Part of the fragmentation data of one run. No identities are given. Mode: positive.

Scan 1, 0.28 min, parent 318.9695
80.948,70
82.945,21
135.003,8
138.906,15
140.903,8
191.040,6
203.052,100
204.056,4

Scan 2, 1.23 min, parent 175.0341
55.935,14
72.081,6
88.969,16
90.948,15
97.008,25
106.992,54
107.951,10
125.003,100
125.961,9
128.951,68
129.091,8
135.945,25
146.961,33
151.937,9
153.956,9
158.003,36
158.961,8
175.034,36

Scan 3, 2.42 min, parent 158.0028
55.935,30
72.081,8
72.938,11
78.998,14
88.969,7
90.948,13
90.977,18
97.008,46
106.992,78
107.951,11
113.964,52
125.003,100
125.961,6
128.951,50
131.974,21
135.945,24
146.961,19
153.956,7

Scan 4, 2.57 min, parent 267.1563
80.948,16
90.977,7
159.944,5
220.782,6
267.156,100

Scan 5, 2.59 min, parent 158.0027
55.935,28
72.081,12
72.938,14
78.998,14
88.969,7
90.948,11
90.977,19
97.008,42
106.992,86
107.951,9
113.964,46
125.003,100
125.961,8
128.951,43
131.974,18
135.945,24
146.961,12
153.956,7

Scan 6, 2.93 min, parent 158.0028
55.935,26
70.066,6
72.081,11
72.938,8
78.998,12
88.969,6
90.948,12
90.977,30
97.008,44
98.097,9
106.992,85
107.951,8
113.964,44
125.003,100
128.951,36
131.974,15
135.945,17
146.961,12

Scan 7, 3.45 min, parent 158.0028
55.935,15
70.066,7
72.081,14
72.938,7
78.998,15
90.948,5
90.977,60
97.008,40
98.097,13
106.992,73
107.951,6
113.964,38
125.003,100
128.951,28
131.974,17
135.945,13
146.961,11
153.956,5

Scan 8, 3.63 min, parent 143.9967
58.066,5
62.930,5
72.081,18
84.960,46
85.076,4
86.097,2
98.060,3
98.097,5
100.112,100
101.116,4
102.970,7
103.956,6
114.115,34
115.119,3
120.024,9
120.981,3
121.966,31
122.019,5

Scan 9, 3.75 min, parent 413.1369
64.978,10
80.948,41
82.945,9
82.950,6
90.977,54
138.850,6
142.938,100
158.964,7
180.126,7
196.218,7
210.239,7
220.934,18
266.841,7
278.892,9
288.922,7
320.953,8
362.338,7
380.128,7

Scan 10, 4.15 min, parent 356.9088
52.080,4
80.948,10
82.945,9
90.977,100
111.117,5
128.954,4
130.037,4
162.202,4
181.839,4
181.847,6
201.164,4
220.934,56
288.920,21

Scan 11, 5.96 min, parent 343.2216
57.071,6
80.948,78
82.945,16
90.977,42
105.034,9
106.087,14
140.068,7
143.055,5
163.075,20
164.079,5
216.922,13
222.028,5
314.999,5
343.222,100

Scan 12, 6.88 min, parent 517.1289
71.916,6
80.948,17
90.977,100
94.915,7
175.930,7
179.947,6
183.041,6
297.814,6
301.211,22
430.253,7
461.032,6
505.098,8

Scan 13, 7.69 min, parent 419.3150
57.071,36
71.086,77
72.089,4
85.102,45
86.105,3
149.023,100
150.027,10
167.034,2

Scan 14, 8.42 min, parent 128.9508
77.999,7
84.081,3
86.007,5
87.004,100
88.953,3
96.010,13
111.969,5
112.967,5
113.964,66

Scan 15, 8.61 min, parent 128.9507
77.999,7
86.007,7
87.004,100
96.010,13
97.008,2
111.969,4
113.964,63

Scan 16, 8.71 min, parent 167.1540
56.966,2
84.960,100
102.971,22
120.981,9
125.986,4
126.972,2
128.019,3
143.997,6
146.030,5
167.154,16

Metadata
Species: Homo sapiens
Instrument: Q Exactive
Study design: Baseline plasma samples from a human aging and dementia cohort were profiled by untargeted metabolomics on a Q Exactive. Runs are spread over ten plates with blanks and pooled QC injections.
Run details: material: blood plasma
Dataset: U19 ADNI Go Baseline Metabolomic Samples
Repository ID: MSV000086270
